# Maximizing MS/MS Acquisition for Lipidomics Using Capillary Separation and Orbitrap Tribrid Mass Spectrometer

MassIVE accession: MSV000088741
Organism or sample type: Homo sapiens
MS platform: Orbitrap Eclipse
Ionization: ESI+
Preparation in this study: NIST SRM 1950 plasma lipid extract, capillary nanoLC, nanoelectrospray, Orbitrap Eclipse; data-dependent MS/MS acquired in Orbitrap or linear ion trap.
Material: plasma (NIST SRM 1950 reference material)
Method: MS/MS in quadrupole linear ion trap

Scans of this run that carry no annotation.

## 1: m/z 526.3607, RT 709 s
# over 10%
100.1010, 102.1080, 112.0150, 119.1490, 123.0980, 184.1460, 202.1711, 325.8500, 334.7350, 375.7550, 385.3230, 402.3760, 426.0930, 476.3311

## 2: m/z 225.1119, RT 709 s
# over 10%
54.9291, 55.9140, 56.9630, 78.9860, 81.0260, 82.0521, 83.0840, 84.9410, 91.0161, 102.8791, 105.0200, 107.0421, 120.0820, 183.0511

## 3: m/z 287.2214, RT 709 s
# over 10%
69.0461, 98.9480, 135.0460, 136.0000, 201.0551, 202.0950, 269.1610
# up to 10%
84.0800, 84.9921, 111.0490, 112.0880, 159.0340, 162.0060, 213.1950

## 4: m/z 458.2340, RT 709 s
# over 10%
119.1301, 149.0201, 221.0381, 225.0910, 239.0500
# up to 10%
120.0490, 167.0150, 298.9210, 299.2380

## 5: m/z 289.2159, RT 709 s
# over 10%
56.9631, 85.0980, 95.0170, 97.0300, 98.9500, 107.0310, 109.0090, 116.0941, 121.0701, 135.1231, 147.9301, 214.9891, 243.2021, 271.1590

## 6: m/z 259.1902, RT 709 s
# over 10%
55.0000, 56.9160, 81.0481, 98.9960, 111.1200, 129.0790, 133.0930, 159.0071, 175.0421, 199.0380, 203.0731, 214.9930, 217.0781, 241.0660

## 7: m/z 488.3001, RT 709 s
# over 10%
74.0981, 75.0040, 75.9471, 119.1260, 120.1100, 135.0530
# up to 10%
99.0410, 102.0281, 121.0490, 133.0640, 136.1430, 416.0930

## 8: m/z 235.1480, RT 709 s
# over 10%
56.9351, 179.0271, 220.0500
# up to 10%
80.9650, 95.0431, 109.0800, 123.0171, 135.0630, 161.0850, 175.0880, 217.1750

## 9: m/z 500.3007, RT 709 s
# over 10%
58.9320, 74.0071, 86.0681, 453.9910, 454.3550
# up to 10%
119.1301, 183.0501, 227.1410, 425.0440, 429.3000, 453.1320, 482.0730

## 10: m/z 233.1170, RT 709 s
# over 10%
56.9601, 58.9720, 69.0021, 81.0401, 93.0661, 94.9800, 121.0490, 131.0380, 158.9310, 160.9610, 173.0580, 177.0670, 187.1380, 215.0880

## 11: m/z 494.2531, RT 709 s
# over 10%
80.0750, 119.1471, 120.0901, 135.1700, 335.1620, 421.1190, 431.2840, 437.1720, 477.1171
# up to 10%
97.0110, 123.0890, 207.2380, 315.0461, 464.9550

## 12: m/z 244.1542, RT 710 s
# over 10%
54.8961, 73.0160, 83.0311, 84.9900, 132.0940, 159.9380, 215.8981, 226.0640
# up to 10%
111.9490, 141.9330, 157.8911, 161.9780, 188.0920, 198.0371

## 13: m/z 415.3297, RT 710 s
# over 10%
118.8750, 133.1210, 135.1030

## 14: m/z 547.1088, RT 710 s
# over 10%
118.9081, 133.0240, 133.9451
# up to 10%
122.9930, 184.0821, 263.1140, 374.8410, 397.0571, 498.4490, 512.3650, 530.2521

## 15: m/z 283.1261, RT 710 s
# over 10%
54.9460, 88.0900, 142.0690
# up to 10%
119.0940

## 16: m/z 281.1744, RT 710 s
# over 10%
56.9581, 60.9771, 69.0110, 83.0721, 85.0061, 91.0581, 107.1021, 135.0101
# up to 10%
55.0220, 73.0230, 81.0390, 111.0540, 119.1620, 129.0190

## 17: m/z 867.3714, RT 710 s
# over 10%
101.9140, 437.0840, 437.4550, 437.9250, 438.2500, 439.0891, 439.4670, 453.0470, 453.3690, 454.1651, 455.1500, 546.2921, 695.5361, 831.3051

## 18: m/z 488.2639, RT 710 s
# over 10%
74.0530, 119.0680, 135.1151
# up to 10%
281.1071, 415.2380, 488.2620

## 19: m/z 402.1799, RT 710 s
# over 10%
99.0411, 99.9540, 149.0150, 166.9770, 221.0150, 222.0870, 225.0900, 225.9890, 239.0080, 240.0060, 295.0410, 296.0900, 300.0440, 314.0620

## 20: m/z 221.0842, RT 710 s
# over 10%
149.0580
# up to 10%
72.9800, 91.0920, 93.0530, 177.0780

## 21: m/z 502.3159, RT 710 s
# over 10%
88.0891, 89.0471, 119.0971
# up to 10%
120.0991, 135.0751, 299.1170

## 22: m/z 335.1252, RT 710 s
# over 10%
56.9831, 85.0450, 102.1150, 121.0411, 123.1080, 133.0400, 143.0610, 148.9550, 164.9411, 202.0710, 203.0870, 241.0310, 275.1200, 317.2321

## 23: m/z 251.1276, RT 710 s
# over 10%
57.0170, 58.9290, 95.0301, 98.9581, 149.0240
# up to 10%
81.0921, 109.1251, 120.0860, 121.0730, 152.9321, 191.0330, 195.0470, 232.9540, 233.2720

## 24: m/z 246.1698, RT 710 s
# over 10%
54.9560, 56.9571, 68.9650, 83.0151, 83.9560, 102.1300, 108.9930, 111.0580, 114.9291, 146.1461, 161.9890, 211.1760, 218.1100, 227.8980

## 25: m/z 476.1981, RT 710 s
# over 10%
102.1371, 123.0460, 201.9960, 222.0340, 223.1401, 224.0770, 226.0891, 227.1250, 228.0470, 284.1450, 285.1220, 298.0410, 302.0770, 372.2660

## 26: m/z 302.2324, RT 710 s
# over 10%
56.9820, 66.9930, 81.0161, 85.1041, 95.1270, 99.0160, 102.1090, 113.0660, 123.0981, 163.1120, 165.0551, 202.0420, 213.0110, 284.1760

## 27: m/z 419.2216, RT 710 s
# over 10%
56.9880, 71.0711, 119.1250, 120.0800, 121.0940, 148.9510, 419.2160
# up to 10%
122.0590, 166.9940

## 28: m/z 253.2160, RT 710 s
# over 10%
57.0031, 68.9750, 80.9280, 95.0980, 97.0000, 98.9451, 123.1150, 137.0831, 140.9890, 179.1301, 197.0730, 225.1280, 234.9331, 235.2690

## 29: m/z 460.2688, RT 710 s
# over 10%
72.9741, 91.0340, 119.0891, 341.0630, 359.0280, 429.0811
# up to 10%
149.0011, 167.0661, 223.0170, 225.0500, 342.9540

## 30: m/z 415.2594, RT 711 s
# over 10%
119.0060, 133.1631, 135.0661

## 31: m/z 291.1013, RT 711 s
# over 10%
81.0080, 120.9430, 122.0300, 197.0421, 197.9600, 216.1971
# up to 10%
56.9010, 84.0721, 98.9841, 107.1250, 130.9190, 143.0160, 201.9360, 246.0541

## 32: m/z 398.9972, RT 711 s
# over 10%
56.9860, 71.0620, 81.0190, 101.0551, 102.1110, 120.1200, 123.0871, 129.1080, 143.0510, 199.0500, 201.9990, 215.9771, 284.8630, 299.2850

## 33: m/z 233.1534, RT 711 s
# over 10%
56.9270, 58.9291, 95.1170, 121.1070, 122.9810, 133.0230, 135.0850, 159.0540, 163.0950, 173.1200, 177.0240, 187.0310, 205.1291, 215.2070

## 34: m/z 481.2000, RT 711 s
# over 10%
141.9950, 464.1170
# up to 10%
132.9860, 182.9721, 198.8100, 210.0640, 283.2761, 329.9901, 332.1480, 348.1790, 350.2160, 364.2261, 436.2520, 447.4200

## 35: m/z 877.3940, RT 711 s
# over 10%
437.1720, 463.1740, 859.3100
# up to 10%
269.7550, 298.9170, 321.9350, 342.0520, 438.3370, 485.2361, 533.5850, 553.4950, 630.4090, 713.6730, 817.4120

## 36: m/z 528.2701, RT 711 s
# over 10%
116.0891, 119.0670
# up to 10%
70.0000, 114.0200, 115.0600, 133.0790

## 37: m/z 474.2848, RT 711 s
# over 10%
59.9831, 119.1220, 135.0721
# up to 10%
58.9410, 133.0881, 281.1320, 415.2810

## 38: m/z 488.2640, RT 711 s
# over 10%
74.0701, 75.0360, 120.1240, 135.0730
# up to 10%
129.1020, 133.0721, 136.0600, 281.1910, 282.0840, 415.1650, 416.1950

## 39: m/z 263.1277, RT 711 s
# over 10%
54.9560, 56.9820, 69.0380, 81.0020, 83.0260, 94.9990, 107.0760, 111.0160, 113.0790, 123.0570, 132.9720, 135.1400, 165.1310, 220.9340

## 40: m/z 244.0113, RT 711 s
# over 10%
54.9540, 73.0690, 83.0151, 84.9820, 111.9820, 159.9660, 215.9380
# up to 10%
129.9901, 131.9520, 157.9990, 162.0131, 170.1140, 202.1010, 226.0150

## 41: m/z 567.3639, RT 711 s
# over 10%
123.1531, 485.2350, 526.4951, 567.3600
# up to 10%
83.9490, 142.9690, 166.0870, 201.9791, 284.1511, 335.2001, 384.8030, 485.5880, 540.5361, 549.2791

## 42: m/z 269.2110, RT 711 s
# over 10%
54.9571, 99.1100
# up to 10%
56.9531, 81.0911, 109.0620, 123.1670

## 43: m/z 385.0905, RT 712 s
# over 10%
73.0590, 91.0551, 99.0970, 149.0401, 167.0051, 221.0450, 225.0560, 227.0450, 239.0580, 295.0960, 299.0660
# up to 10%
123.0361, 202.0860, 280.9290

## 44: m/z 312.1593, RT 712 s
# over 10%
56.9100, 72.9200, 91.0510, 112.1140, 123.0790, 169.0600, 197.0480, 221.0800, 222.0701, 224.9650, 225.9771, 227.0880, 239.1230, 240.0040

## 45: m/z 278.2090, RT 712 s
# over 10%
56.9120, 57.9851, 60.0050, 98.9601, 106.9970, 132.9420, 134.0470, 151.9580, 162.0291, 172.1351, 222.0710, 236.1380, 250.0241, 260.0021

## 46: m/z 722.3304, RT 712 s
# over 10%
437.2020, 438.2630, 611.2930
# up to 10%
178.9980, 233.1340, 309.0710, 422.3330, 439.4171, 445.6680, 577.3120, 596.6670, 670.1990, 695.1180, 705.2790

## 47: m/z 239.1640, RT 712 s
# over 10%
44.9021, 56.9701, 68.9840, 73.0201, 89.0380, 91.0721, 97.0021, 104.9410, 109.1100, 122.8820, 136.9530, 193.0571, 207.1060, 221.0690

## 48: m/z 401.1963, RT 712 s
# over 10%
73.0360, 98.9631, 149.0260, 166.9921, 221.0981, 225.0540, 227.0130, 238.9390, 295.1400, 298.9771, 313.0760
# up to 10%
91.0731, 119.0281, 281.0270

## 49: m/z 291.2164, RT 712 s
# over 10%
121.0350, 197.0941

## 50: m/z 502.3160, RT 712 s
# over 10%
88.0851, 89.1160, 90.0291, 119.0650, 120.0700
# up to 10%
71.9640, 74.0840, 121.0231, 135.0641, 173.9740, 184.0290, 299.1660, 410.0030, 486.2380

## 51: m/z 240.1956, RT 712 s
# over 10%
57.0160, 73.9690, 85.9410, 89.1130, 90.9010, 92.0140, 95.1100, 116.8821, 130.1150, 155.9461, 158.1031, 194.0431, 212.0661, 222.0370

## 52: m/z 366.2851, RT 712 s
# over 10%
56.9450, 58.9931, 84.9120, 101.0630, 102.0161, 123.1620, 143.0390, 187.0600, 202.0650, 246.1021, 285.1400, 306.2340, 348.2981, 349.0630

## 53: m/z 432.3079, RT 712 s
# over 10%
119.1211, 135.1510, 147.0540, 281.1370
# up to 10%
415.2661

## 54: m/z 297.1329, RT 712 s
# over 10%
132.9861, 134.0300
# up to 10%
69.0280, 227.1000, 227.9360, 280.2340

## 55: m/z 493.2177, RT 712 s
# over 10%
68.9711, 111.1031, 129.0260, 133.0650, 134.1170, 135.0551, 147.0350, 149.9550, 180.0650, 196.0350, 279.0381, 342.2340, 475.0730, 476.2830

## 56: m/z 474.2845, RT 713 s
# over 10%
59.9450, 61.0310, 119.1581, 120.0570, 132.9821, 135.0131
# up to 10%
107.0940, 118.8360, 123.1020, 136.0660, 147.0710, 457.3610

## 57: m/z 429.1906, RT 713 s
# over 10%
91.1020, 99.0190, 119.1510, 123.0890, 133.1281, 134.0390, 216.1691, 359.9540
# up to 10%
73.0350, 120.0730, 148.9820, 158.9750, 358.8540, 359.2160

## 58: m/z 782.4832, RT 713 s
# over 10%
84.0020, 123.1200, 183.9771, 202.1291, 216.0390, 284.8071, 298.1091, 391.6640, 392.3230, 437.1801, 533.3630, 568.3671, 574.8240, 675.2740

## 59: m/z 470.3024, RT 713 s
# over 10%
123.1080, 142.0860, 184.0710, 370.2090
# up to 10%
58.9040, 83.9970, 87.0860, 132.9600, 156.1450, 168.9411, 202.0720, 235.2081, 417.1761, 452.3530

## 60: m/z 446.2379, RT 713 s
# over 10%
99.0021, 119.0240, 135.0851, 359.0200, 360.0980
# up to 10%
68.9810, 72.9340, 91.0700, 146.9361, 149.0550, 166.9841, 281.2201, 342.1650, 415.2220
